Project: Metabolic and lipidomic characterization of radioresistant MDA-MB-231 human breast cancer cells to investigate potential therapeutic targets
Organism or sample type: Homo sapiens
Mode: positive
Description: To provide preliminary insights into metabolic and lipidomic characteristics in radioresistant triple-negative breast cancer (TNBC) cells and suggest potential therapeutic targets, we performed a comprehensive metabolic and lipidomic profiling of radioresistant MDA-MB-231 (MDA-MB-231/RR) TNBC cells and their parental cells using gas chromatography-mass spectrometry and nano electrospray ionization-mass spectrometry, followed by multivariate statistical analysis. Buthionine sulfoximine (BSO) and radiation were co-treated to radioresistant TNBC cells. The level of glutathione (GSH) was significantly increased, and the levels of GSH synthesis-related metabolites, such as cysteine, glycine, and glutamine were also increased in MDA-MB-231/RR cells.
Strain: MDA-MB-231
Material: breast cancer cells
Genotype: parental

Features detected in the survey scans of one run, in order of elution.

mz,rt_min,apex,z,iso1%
1033.9,0.53,1.8e4,-,-
1072.5,0.53,1.7e4,-,-
796.7,0.53,3.0e4,-,-
614.9,0.53,2.7e4,-,-
833.2,0.53,2.5e4,-,-
641.5,0.53,2.0e4,-,-
772.6,0.53,1.9e4,-,-
987.6,0.53,1.7e4,-,-
906.0,0.53,1.7e4,-,-
598.6,0.53,1.7e4,-,-
944.3,0.53,1.6e4,-,-
746.5,0.53,3.3e4,-,-
798.2,0.53,2.1e4,-,-
607.2,0.53,2.0e4,-,-
835.1,0.53,2.0e4,-,-
563.5,0.53,1.9e4,-,-
617.0,0.54,2.8e4,-,-
504.6,0.54,2.7e4,-,-
806.2,0.54,2.3e4,-,-
735.6,0.54,2.1e4,-,-
579.7,0.54,1.8e4,-,-
582.9,0.54,1.7e4,-,-
705.3,0.54,1.7e4,1,70
1040.3,0.54,1.7e4,-,-
782.6,0.54,3.1e4,-,-
576.7,0.54,2.9e4,-,-
768.5,0.54,2.7e4,-,-
775.9,0.54,2.5e4,-,-
721.2,0.54,2.5e4,1,45
814.4,0.54,2.1e4,-,-
766.4,0.54,2.1e4,-,-
564.2,0.54,2.1e4,-,-
896.7,0.54,2.0e4,1,79
584.9,0.54,2.0e4,-,-
592.2,0.54,2.7e4,-,-
607.0,0.54,2.4e4,-,-
763.6,0.54,2.1e4,-,-
747.8,0.54,1.9e4,-,-
577.6,0.54,1.8e4,-,-
833.6,0.54,2.4e4,-,-
612.9,0.54,2.3e4,-,-
794.5,0.54,2.3e4,-,-
783.2,0.54,2.2e4,-,-
1036.7,0.54,2.1e4,-,-
983.1,0.54,2.0e4,-,-
984.8,0.54,1.8e4,-,-
730.6,0.54,1.7e4,-,-
1034.4,0.54,1.7e4,-,-
577.4,0.54,2.2e4,-,-
677.1,0.54,1.8e4,-,-
639.8,0.54,1.7e4,-,-
532.1,0.55,3.4e4,-,-
772.9,0.55,2.9e4,1,48
622.9,0.55,2.5e4,-,-
810.5,0.55,2.5e4,-,-
792.6,0.55,2.1e4,-,-
799.1,0.55,2.8e4,-,-
733.7,0.55,2.7e4,-,-
706.4,0.55,2.6e4,-,-
985.5,0.55,2.3e4,-,-
1070.4,0.55,2.1e4,1,90
703.8,0.55,2.1e4,-,-
565.0,0.55,1.8e4,-,-
825.9,0.55,1.6e4,-,-
894.7,0.55,2.2e4,-,-
775.4,0.55,1.9e4,-,-
823.9,0.55,2.6e4,-,-
791.1,0.55,2.3e4,-,-
576.6,0.55,2.3e4,-,-
777.2,0.55,2.1e4,-,-
1112.7,0.55,1.9e4,-,-
763.1,0.55,1.8e4,-,-
1043.9,0.55,1.7e4,-,-
631.3,0.55,1.7e4,-,-
623.9,0.55,1.7e4,-,-
1168.4,0.55,2.4e4,-,-
685.0,0.55,2.2e4,-,-
824.1,0.55,1.9e4,-,-
684.2,0.55,1.7e4,-,-
1057.5,0.55,1.7e4,-,-
985.2,0.56,2.7e4,-,-
811.7,0.56,2.5e4,-,-
797.4,0.56,2.5e4,-,-
703.6,0.56,2.3e4,-,-
687.3,0.56,1.8e4,-,-
813.5,0.56,1.7e4,-,-
508.7,0.56,2.9e4,-,-
578.0,0.56,2.7e4,-,-
642.1,0.56,2.3e4,-,-
748.6,0.56,2.1e4,-,-
748.8,0.56,1.7e4,-,-
593.0,0.56,3.2e4,-,-
564.3,0.56,2.4e4,-,-
822.6,0.56,2.3e4,1,79
824.5,0.56,2.2e4,-,-
641.1,0.56,2.0e4,-,-
1055.8,0.56,1.8e4,-,-
1072.0,0.56,1.8e4,-,-
837.3,0.56,1.8e4,-,-
808.0,0.56,1.8e4,-,-
1056.4,0.56,1.7e4,-,-
815.9,0.56,2.3e4,-,-
832.5,0.56,2.3e4,-,-
1168.6,0.56,2.3e4,-,-
1037.0,0.56,2.3e4,-,-
834.2,0.56,2.2e4,-,-
1037.6,0.56,1.8e4,-,-
754.5,0.56,1.8e4,-,-
958.4,0.56,1.7e4,1,83
563.2,0.57,3.4e4,-,-
789.7,0.57,2.5e4,-,-
747.5,0.57,2.2e4,-,-
806.4,0.57,2.0e4,1,61
692.8,0.57,1.7e4,-,-
522.9,0.57,1.7e4,-,-
784.4,0.57,2.7e4,-,-
595.6,0.57,2.6e4,-,-
799.1,0.57,2.2e4,-,-
780.5,0.57,2.0e4,1,54
1042.8,0.57,2.0e4,-,-
807.1,0.57,2.0e4,-,-
533.1,0.57,1.9e4,-,-
680.1,0.57,1.9e4,-,-
1070.9,0.57,1.9e4,1,98
808.5,0.57,3.1e4,1,66
721.5,0.57,2.9e4,-,-
624.9,0.57,2.5e4,-,-
895.9,0.57,2.4e4,-,-
1169.1,0.57,1.9e4,1,102
1054.0,0.57,1.9e4,1,82
794.8,0.57,1.8e4,-,-
1038.9,0.57,1.7e4,-,-
730.5,0.57,1.7e4,-,-
820.5,0.57,3.2e4,1,56
630.9,0.57,2.5e4,-,-
1035.8,0.57,2.2e4,-,-
792.4,0.57,2.2e4,1,73
828.2,0.57,1.7e4,-,-
815.7,0.57,2.3e4,-,-
591.0,0.57,2.3e4,-,-
615.0,0.57,2.2e4,-,-
642.5,0.57,1.8e4,-,-
733.1,0.57,1.7e4,-,-
575.8,0.57,1.7e4,-,-
627.0,0.58,2.8e4,-,-
1014.6,0.58,2.7e4,-,-
531.8,0.58,2.3e4,-,-
1008.6,0.58,1.9e4,-,-
687.6,0.58,1.9e4,-,-
777.5,0.58,1.8e4,-,-
1034.1,0.58,1.7e4,-,-
763.6,0.58,1.7e4,-,-
775.0,0.58,2.9e4,-,-
611.4,0.58,2.9e4,-,-
706.4,0.58,2.7e4,-,-
783.6,0.58,2.6e4,-,-
704.5,0.58,2.6e4,-,-
826.0,0.58,2.0e4,-,-
826.3,0.58,2.0e4,-,-
837.7,0.58,1.7e4,-,-
1043.4,0.58,1.9e4,1,94
1169.0,0.58,1.9e4,-,-
606.7,0.58,1.7e4,-,-
591.9,0.58,1.7e4,-,-
826.8,0.58,1.7e4,-,-
592.4,0.58,3.1e4,-,-
532.2,0.58,2.5e4,-,-
774.6,0.58,2.2e4,-,-
719.8,0.58,2.2e4,-,-
776.4,0.58,2.0e4,-,-
896.5,0.58,2.0e4,-,-
563.5,0.58,1.7e4,-,-
843.5,0.58,1.7e4,-,-
832.8,0.58,2.9e4,1,75
744.5,0.58,2.7e4,-,-
703.4,0.58,2.3e4,-,-
794.5,0.58,2.1e4,-,-
633.0,0.58,2.0e4,-,-
467.1,0.58,1.7e4,-,-
750.4,0.58,1.6e4,-,-
782.6,0.59,2.8e4,-,-
775.3,0.59,2.3e4,1,72
626.6,0.59,2.3e4,-,-
1034.7,0.59,1.9e4,-,-
686.2,0.59,1.9e4,-,-
814.3,0.59,1.7e4,-,-
721.4,0.59,2.4e4,1,56
576.0,0.59,2.1e4,-,-
1015.4,0.59,1.8e4,-,-
684.3,0.59,1.8e4,-,-
813.5,0.59,1.7e4,-,-
1033.3,0.59,1.9e4,-,-
1168.6,0.59,1.9e4,-,-
1041.4,0.59,1.7e4,1,78
625.2,0.59,2.3e4,-,-
612.8,0.59,2.3e4,-,-
508.6,0.59,2.2e4,-,-
623.8,0.59,2.0e4,-,-
810.7,0.59,2.0e4,-,-
766.5,0.59,1.8e4,-,-
1033.7,0.59,1.7e4,-,-
810.6,0.59,2.9e4,-,-
1035.2,0.59,2.0e4,-,-
1072.3,0.59,1.9e4,-,-
796.6,0.59,1.8e4,-,-
1039.3,0.59,1.8e4,-,-
795.7,0.59,1.7e4,-,-
720.6,0.60,3.2e4,-,-
625.0,0.60,2.9e4,-,-
816.8,0.60,2.9e4,-,-
809.3,0.60,2.1e4,-,-
985.5,0.60,2.0e4,-,-
480.7,0.60,1.8e4,-,-
840.5,0.60,1.8e4,-,-
834.6,0.60,1.7e4,-,-
785.0,0.60,3.3e4,-,-
785.1,0.60,3.3e4,-,-
720.0,0.60,2.8e4,-,-
641.2,0.60,2.5e4,-,-
612.9,0.60,2.4e4,-,-
768.5,0.60,2.2e4,-,-
827.7,0.60,2.0e4,1,62
642.1,0.60,1.9e4,-,-
792.5,0.60,1.9e4,-,-
623.5,0.60,1.7e4,-,-
746.5,0.60,3.3e4,-,-
578.6,0.60,3.0e4,-,-
576.7,0.60,2.5e4,-,-
718.6,0.60,2.3e4,-,-
825.2,0.60,2.1e4,-,-
631.2,0.60,2.1e4,-,-
896.8,0.60,2.0e4,-,-
623.1,0.60,1.9e4,-,-
592.5,0.60,3.3e4,-,-
607.9,0.60,2.9e4,-,-
733.7,0.60,2.8e4,-,-
797.6,0.60,2.5e4,-,-
607.9,0.60,2.5e4,-,-
579.3,0.60,2.4e4,-,-
808.6,0.60,2.3e4,-,-
562.7,0.60,2.0e4,-,-
1044.5,0.60,1.8e4,1,79
685.9,0.60,1.7e4,-,-
504.6,0.60,1.7e4,-,-
734.6,0.60,3.0e4,1,46
762.6,0.60,2.7e4,1,50
704.7,0.60,2.5e4,-,-
1169.4,0.60,2.0e4,-,-
631.0,0.60,1.9e4,-,-
830.9,0.60,1.7e4,-,-
742.4,0.61,1.8e4,-,-
598.4,0.61,1.7e4,-,-
808.9,0.62,1.7e4,-,-
1043.0,0.62,1.9e4,-,-
1009.1,0.62,2.0e4,-,-
615.0,0.62,2.7e4,-,-
593.9,0.62,2.3e4,-,-
585.2,0.62,2.1e4,-,-
504.6,0.63,2.0e4,-,-
576.3,0.63,2.2e4,-,-
613.1,0.63,2.1e4,-,-
613.2,0.63,1.8e4,-,-
586.1,0.63,1.6e4,-,-
746.5,0.63,3.2e4,-,-
611.3,0.63,2.5e4,-,-
508.7,0.63,2.3e4,-,-
614.5,0.63,1.8e4,-,-
782.6,0.64,3.0e4,-,-
789.4,0.64,2.8e4,-,-
719.8,0.64,1.7e4,-,-
1035.7,0.64,2.3e4,-,-
1034.2,0.64,1.8e4,-,-
734.5,0.64,2.6e4,-,-
759.1,0.64,3.1e4,-,-
593.6,0.64,1.9e4,-,-
614.9,0.64,2.0e4,-,-
824.8,0.65,2.1e4,-,-
626.6,0.65,2.1e4,1,62
758.3,0.65,3.2e4,-,-
784.5,0.65,2.8e4,-,-
617.0,0.65,1.9e4,1,48
1058.6,0.65,2.0e4,-,-
986.3,0.65,1.9e4,-,-
985.2,0.65,1.9e4,-,-
508.6,0.65,2.1e4,-,-
774.5,0.65,2.0e4,-,-
810.6,0.65,1.8e4,-,-
627.3,0.65,1.7e4,-,-
818.3,0.65,3.0e4,-,-
820.8,0.65,2.0e4,-,-
1086.8,0.65,1.8e4,1,57
784.6,0.66,3.1e4,-,-
593.2,0.66,2.1e4,-,-
630.8,0.66,2.0e4,-,-
808.3,0.66,2.0e4,-,-
794.7,0.66,1.7e4,-,-
577.0,0.66,2.2e4,-,-
831.1,0.66,1.8e4,-,-
617.0,0.66,1.7e4,-,-
641.4,0.67,1.8e4,-,-
1015.0,0.67,1.6e4,-,-
563.0,0.67,2.7e4,-,-
706.5,0.67,1.8e4,-,-
833.0,0.67,2.0e4,-,-
816.3,0.67,1.9e4,-,-
1009.0,0.67,3.1e4,-,-
590.8,0.67,2.1e4,1,59
595.7,0.67,2.1e4,-,-
590.6,0.67,1.8e4,-,-
759.6,0.67,2.2e4,-,-
607.3,0.67,2.0e4,-,-
734.5,0.68,2.8e4,-,-
774.3,0.68,1.8e4,-,-
798.4,0.68,1.7e4,-,-
594.6,0.68,3.3e4,-,-
815.6,0.68,1.9e4,-,-
768.4,0.68,1.9e4,-,-
685.0,0.68,1.7e4,-,-
732.8,0.68,3.0e4,1,60
733.6,0.68,2.8e4,-,-
810.5,0.68,2.0e4,-,-
584.9,0.68,1.7e4,-,-
564.1,0.68,1.7e4,-,-
759.9,0.69,2.2e4,-,-
610.5,0.69,2.9e4,-,-
596.2,0.69,2.1e4,-,-
686.1,0.69,2.0e4,-,-
616.9,0.69,1.9e4,-,-
762.5,0.69,2.7e4,-,-
626.3,0.69,1.7e4,-,-
823.1,0.69,2.0e4,-,-
703.5,0.70,1.9e4,-,-
815.4,0.70,2.4e4,-,-
627.2,0.70,1.9e4,-,-
772.7,0.70,1.6e4,-,-
608.9,0.70,3.0e4,-,-
594.3,0.70,2.6e4,-,-
704.5,0.70,2.0e4,-,-
775.2,0.70,2.0e4,-,-
614.6,0.71,1.7e4,-,-
532.2,0.71,2.3e4,-,-
789.9,0.71,2.0e4,-,-
608.0,0.71,1.9e4,-,-
818.0,0.71,2.3e4,-,-
792.4,0.71,1.8e4,-,-
585.1,0.71,1.7e4,-,-
684.1,0.71,1.7e4,-,-
579.2,0.72,2.0e4,-,-
615.2,0.72,2.0e4,-,-
762.8,0.72,1.7e4,-,-
734.4,0.72,2.5e4,-,-
640.7,0.72,1.7e4,-,-
733.4,0.72,2.4e4,-,-
784.8,0.72,2.3e4,-,-
815.8,0.72,2.0e4,-,-
768.6,0.72,1.7e4,-,-
746.5,0.73,2.8e4,-,-
706.5,0.73,2.4e4,-,-
563.3,0.73,2.0e4,-,-
820.8,0.73,1.9e4,-,-
1035.2,0.73,1.9e4,-,-
703.5,0.73,1.8e4,-,-
761.1,0.73,3.2e4,-,-
822.6,0.73,2.1e4,-,-
805.1,0.74,2.3e4,-,-
808.9,0.74,1.7e4,-,-
790.0,0.74,2.8e4,-,-
799.0,0.74,1.9e4,-,-
1013.4,0.74,3.1e4,-,-
822.4,0.74,1.7e4,-,-
606.8,0.74,1.7e4,-,-
825.0,0.74,1.7e4,-,-
615.2,0.74,2.4e4,-,-
614.9,0.75,2.0e4,-,-
734.0,0.75,1.8e4,-,-
721.3,0.75,1.8e4,-,-
768.6,0.75,1.7e4,-,-
578.7,0.75,3.3e4,-,-
610.1,0.75,2.8e4,-,-
706.4,0.75,2.0e4,-,-
822.6,0.75,2.0e4,-,-
836.3,0.75,1.9e4,-,-
746.8,0.76,3.1e4,-,-
611.4,0.76,3.0e4,-,-
1009.0,0.76,3.0e4,-,-
814.6,0.76,2.6e4,-,-
1014.3,0.76,2.2e4,1,61
810.3,0.76,2.1e4,-,-
833.5,0.76,2.0e4,-,-
894.7,0.76,1.9e4,-,-
683.9,0.76,1.7e4,-,-
748.4,0.76,1.7e4,-,-
1035.9,0.76,2.2e4,-,-
821.2,0.76,1.9e4,-,-
718.1,0.76,1.9e4,-,-
704.5,0.76,1.7e4,-,-
770.1,0.76,1.7e4,-,-
1039.3,0.76,1.7e4,1,85
592.8,0.76,3.2e4,-,-
1014.3,0.76,2.3e4,1,59
